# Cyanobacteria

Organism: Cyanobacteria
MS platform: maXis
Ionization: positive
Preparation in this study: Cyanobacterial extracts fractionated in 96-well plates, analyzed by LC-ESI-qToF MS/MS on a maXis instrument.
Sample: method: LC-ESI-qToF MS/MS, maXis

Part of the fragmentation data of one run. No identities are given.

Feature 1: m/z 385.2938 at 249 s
105.072 6
130.050 5
136.083 5
145.109 6
148.058 17
150.981 6
153.989 8
156.056 7
166.036 6
175.144 6
190.153 7
192.068 5
194.978 6
231.177 8
273.200 5
302.196 5
305.057 7
305.255 6
307.122 10
315.773 5
323.194 5
324.322 6
361.231 5
368.297 10
368.351 6
381.185 6
383.223 8
385.293 100

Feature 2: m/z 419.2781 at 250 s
95.082 8
127.147 6
138.019 13
149.022 9
149.130 7
149.999 9
156.031 17
215.139 6
251.158 9
281.157 8
289.283 7
293.146 8
293.192 7
298.282 7
317.182 6
341.229 7
353.207 8
353.301 7
359.342 7
359.731 9
375.221 4
379.147 6
402.265 8
402.341 6
417.203 8
417.255 7
419.276 100

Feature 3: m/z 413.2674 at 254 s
123.117 4
129.100 5
145.050 4
183.111 4
187.151 4
198.089 5
225.078 4
225.218 4
227.104 6
257.142 4
257.244 7
265.154 5
269.132 4
271.128 6
301.139 10
337.231 4
348.190 7
371.163 26
372.162 13
372.210 5
372.787 5
373.163 9
380.408 5
397.301 7
398.303 6
410.755 9
411.313 6
413.266 100

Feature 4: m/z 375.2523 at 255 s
103.060 4
105.069 4
119.088 4
125.940 4
144.075 4
147.115 6
157.062 4
161.101 5
166.095 4
172.123 4
180.139 4
188.152 4
199.116 4
203.056 4
203.195 5
230.143 5
247.131 4
264.147 4
267.214 7
286.251 4
287.171 4
294.246 4
295.166 9
301.142 5
319.188 5
373.109 7
373.244 4
375.251 100

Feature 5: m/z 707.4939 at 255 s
96.090 3
122.104 4
137.090 4
143.085 4
198.095 4
238.125 4
313.175 4
316.204 4
317.232 4
321.182 5
325.208 4
366.199 4
369.119 4
374.239 4
375.249 4
379.147 4
393.204 4
425.209 4
497.237 4
497.304 4
501.284 4
606.351 4
697.004 4
705.237 8
705.402 6
705.441 5
705.488 4
707.492 100

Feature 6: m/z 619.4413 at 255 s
177.136 4
184.074 3
187.154 4
207.212 3
213.164 4
270.317 10
271.319 5
284.184 3
289.149 3
290.162 4
326.314 3
358.305 3
366.219 4
371.210 3
371.705 3
375.268 3
377.274 3
419.304 3
433.300 4
441.433 5
451.298 3
451.353 4
459.435 4
463.223 3
533.859 3
568.431 3
617.424 4
619.439 100

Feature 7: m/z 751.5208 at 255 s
166.126 5
175.110 5
181.086 7
184.079 9
185.058 7
195.061 5
223.096 6
249.112 5
253.072 5
270.313 6
275.025 6
277.075 5
365.206 5
375.062 5
395.206 6
427.227 5
429.307 5
477.340 5
501.352 5
569.333 5
641.158 5
659.311 5
687.844 6
720.406 5
748.812 5
749.163 5
749.345 5
751.517 100

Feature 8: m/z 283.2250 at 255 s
95.084 22
113.130 19
123.117 22
165.174 20
169.120 22
169.996 21
173.127 19
199.158 32
201.166 23
213.208 28
216.183 20
219.207 18
222.066 23
223.061 21
227.053 21
229.193 20
239.124 19
244.267 19
245.229 27
258.225 23
266.143 21
281.102 20
281.229 19
283.225 100

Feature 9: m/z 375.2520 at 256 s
104.915 2
131.014 3
149.130 3
155.083 3
167.005 3
180.145 3
188.155 3
199.040 3
201.166 3
203.129 3
221.109 3
239.180 3
245.111 3
247.174 3
249.121 3
255.228 3
285.226 3
294.215 3
295.164 3
299.219 3
300.203 3
317.125 3
317.831 4
341.129 3
371.141 3
373.168 4
373.232 4
375.250 100

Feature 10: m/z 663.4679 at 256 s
95.053 2
157.104 1
159.076 1
184.074 1
185.055 2
201.157 1
224.153 2
250.084 1
270.314 2
275.131 1
281.116 2
291.171 2
315.193 2
359.123 1
369.169 1
374.240 2
377.255 2
405.333 2
457.162 2
469.269 2
493.322 2
621.222 1
629.442 2
655.953 2
657.702 2
660.932 1
661.466 2
663.465 100

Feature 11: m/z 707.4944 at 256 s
109.096 2
136.120 2
151.035 3
153.096 3
167.102 2
231.135 2
257.107 2
271.311 2
287.188 2
313.151 2
334.199 2
357.191 3
371.164 3
373.191 2
375.245 4
401.105 3
426.252 3
467.198 2
480.223 3
509.248 2
583.243 2
603.370 2
644.422 3
674.447 2
703.484 2
705.419 3
705.459 3
707.489 100

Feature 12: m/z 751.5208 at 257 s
137.104 5
143.087 5
165.050 5
223.099 5
231.080 5
245.226 5
255.155 5
263.093 6
283.195 5
301.701 6
309.187 5
322.861 5
323.165 6
366.207 7
370.141 5
375.246 6
386.093 5
405.261 5
419.259 5
425.332 8
432.281 5
508.603 6
671.386 5
683.452 5
702.094 5
749.361 6
749.404 7
751.518 100

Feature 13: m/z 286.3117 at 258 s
131.981 2
145.108 3
149.135 3
170.063 2
173.132 2
175.144 2
180.987 2
209.184 3
215.048 2
243.055 3
268.296 4
269.191 2
275.147 3
284.330 11
286.310 100

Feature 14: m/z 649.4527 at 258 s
125.062 8
151.032 7
184.076 13
187.108 8
201.032 7
252.159 7
270.331 8
297.162 9
315.185 10
321.176 11
335.214 9
349.172 15
350.178 7
351.193 11
367.289 7
372.161 11
378.209 8
386.135 7
422.234 7
476.375 8
506.260 7
566.278 9
581.353 8
634.351 7
635.790 8
647.242 7
647.408 20
649.446 100

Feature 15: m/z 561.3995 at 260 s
109.100 4
180.104 5
208.112 5
226.953 5
233.178 4
260.147 4
267.127 5
270.315 11
290.095 5
309.179 4
321.295 4
330.707 6
331.195 6
341.319 4
348.082 5
354.198 5
365.133 4
365.319 5
383.331 4
447.314 5
469.242 5
469.406 5
473.412 4
493.294 5
526.297 5
529.754 4
544.389 6
561.395 100

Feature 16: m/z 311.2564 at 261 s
91.057 6
130.982 5
152.988 5
153.128 4
161.986 4
164.105 5
187.061 5
207.103 4
217.014 5
221.091 4
225.044 6
229.036 4
239.059 4
240.057 4
240.752 4
252.114 5
261.124 4
265.101 6
270.310 5
271.287 4
273.262 4
283.171 5
285.093 6
309.137 8
309.172 11
309.205 6
309.245 4
311.257 100

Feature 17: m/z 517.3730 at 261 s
95.103 9
98.027 6
143.950 6
149.094 6
173.132 7
175.144 6
199.096 6
202.041 6
224.087 8
229.144 6
236.149 8
265.221 7
269.057 6
281.115 8
283.117 7
303.127 7
331.080 6
331.171 6
351.693 7
404.207 7
410.296 6
481.222 7
501.257 6
501.408 7
514.398 6
515.271 6
515.322 39
517.370 100

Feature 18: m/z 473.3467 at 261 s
178.133 4
186.064 4
189.037 5
200.951 4
205.060 5
209.132 4
210.130 5
211.216 4
221.135 4
231.098 5
235.161 4
258.100 5
259.063 5
275.110 5
307.181 5
321.107 5
321.239 5
333.227 4
351.052 4
372.203 4
375.212 4
409.357 6
415.274 4
425.229 4
454.388 4
471.271 4
471.332 4
473.342 100

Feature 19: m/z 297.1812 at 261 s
141.071 4
141.087 5
149.091 5
151.115 5
155.107 7
157.998 4
171.137 4
181.971 4
183.132 4
193.151 5
212.151 4
249.184 5
254.239 4
277.211 4
282.284 4
295.158 4
295.218 4
297.179 100

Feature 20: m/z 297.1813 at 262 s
136.931 6
140.145 8
155.109 7
177.022 9
183.135 6
221.127 10
231.044 7
233.233 6
257.174 7
259.169 7
277.151 6
281.138 8
288.200 10
288.271 6
294.300 8
295.113 6
295.165 7
297.180 100

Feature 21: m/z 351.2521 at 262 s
62.952 5
64.059 5
110.033 5
113.130 7
151.100 12
158.053 9
173.130 6
208.060 6
215.107 7
220.792 5
227.061 5
235.133 6
249.225 6
261.156 6
273.179 5
275.200 10
277.138 6
293.049 5
306.104 5
307.132 6
309.165 5
328.175 5
333.292 15
334.300 5
349.167 6
349.288 6
349.353 8
351.249 100

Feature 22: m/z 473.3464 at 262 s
108.088 7
109.098 6
131.000 8
131.082 6
142.937 8
146.107 8
159.078 15
183.122 7
191.087 7
219.101 7
223.087 7
232.091 8
242.094 10
277.198 7
283.157 8
286.089 7
319.707 7
321.185 7
334.672 8
361.344 6
378.345 8
390.268 7
406.190 7
455.318 8
471.181 7
471.276 12
471.343 13
473.345 100

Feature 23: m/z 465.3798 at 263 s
131.086 31
133.086 40
135.117 34
159.111 36
163.113 33
166.087 45
176.075 31
177.108 36
189.040 40
225.128 41
272.259 37
283.178 49
284.175 35
285.201 47
287.150 35
309.167 47
313.270 31
329.276 30
342.174 44
373.229 46
399.309 42
415.319 32
426.235 41
427.313 30
460.156 31
462.426 33
463.299 100
463.445 34

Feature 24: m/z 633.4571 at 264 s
107.085 5
135.116 4
166.067 4
184.076 4
229.138 4
251.145 4
257.301 4
270.318 7
278.070 5
281.198 4
285.231 4
289.109 4
311.189 4
327.194 4
329.239 5
333.093 4
333.205 5
355.282 4
358.173 4
367.209 6
424.081 4
518.391 4
574.401 4
589.028 4
629.837 4
630.322 4
631.431 6
633.454 100

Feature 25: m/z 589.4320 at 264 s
127.037 3
217.161 3
231.174 4
257.103 3
258.277 4
277.098 3
291.201 3
298.295 3
298.357 4
300.295 3
311.255 3
313.108 3
313.266 5
333.295 3
335.050 3
341.177 4
354.191 3
359.205 3
440.734 4
464.362 4
511.319 3
511.404 3
543.392 3
569.408 3
571.443 3
580.317 4
587.434 10
589.427 100

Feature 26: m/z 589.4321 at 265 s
109.100 3
121.103 2
159.119 2
187.015 2
197.132 2
258.281 2
286.312 2
309.200 2
311.250 4
313.298 3
324.214 2
341.175 4
343.253 2
347.195 3
370.719 2
424.696 3
425.332 2
428.733 3
463.316 2
465.190 3
544.413 3
556.306 2
569.238 3
586.254 3
586.480 3
587.382 3
587.417 7
589.427 100

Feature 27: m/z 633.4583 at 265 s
111.111 4
119.083 5
158.113 4
177.123 4
223.144 4
239.142 4
243.132 4
284.170 4
317.185 4
317.214 4
322.267 4
335.268 4
341.178 4
347.203 6
357.175 5
362.976 5
364.103 5
410.095 4
457.146 4
504.265 4
533.845 4
536.589 4
537.534 5
547.269 5
561.246 5
563.266 5
631.440 5
633.453 100

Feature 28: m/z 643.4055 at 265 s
152.073 4
270.312 5
310.697 4
325.199 13
338.795 4
341.178 100
342.180 30
343.185 4
347.205 4
351.276 4
357.175 4
359.186 6
372.683 4
383.133 4
429.253 4
468.211 5
494.236 6
494.752 4
495.226 5
495.304 4
503.251 4
524.233 4
540.232 5
583.320 4
612.462 4
624.311 4
641.262 13
641.465 8

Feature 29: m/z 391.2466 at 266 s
113.058 5
123.115 4
132.100 5
178.123 5
183.213 5
184.120 6
195.124 16
196.044 4
233.172 5
239.232 4
249.118 6
261.163 4
262.213 4
266.331 4
287.244 5
311.260 3
314.109 4
314.215 5
314.273 4
355.222 5
364.837 6
373.341 5
377.321 12
377.440 5
389.237 4
389.264 12
391.243 100

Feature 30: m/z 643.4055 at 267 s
217.049 9
280.108 7
281.188 7
326.215 6
341.178 100
342.180 48
343.188 7
345.262 7
347.194 14
359.188 8
362.162 6
367.159 6
374.668 7
389.200 9
394.127 6
420.217 8
422.226 9
437.273 7
459.230 8
463.359 7
465.718 7
494.914 7
503.211 6
541.293 7
545.306 8
640.413 7
641.268 18
643.411 9
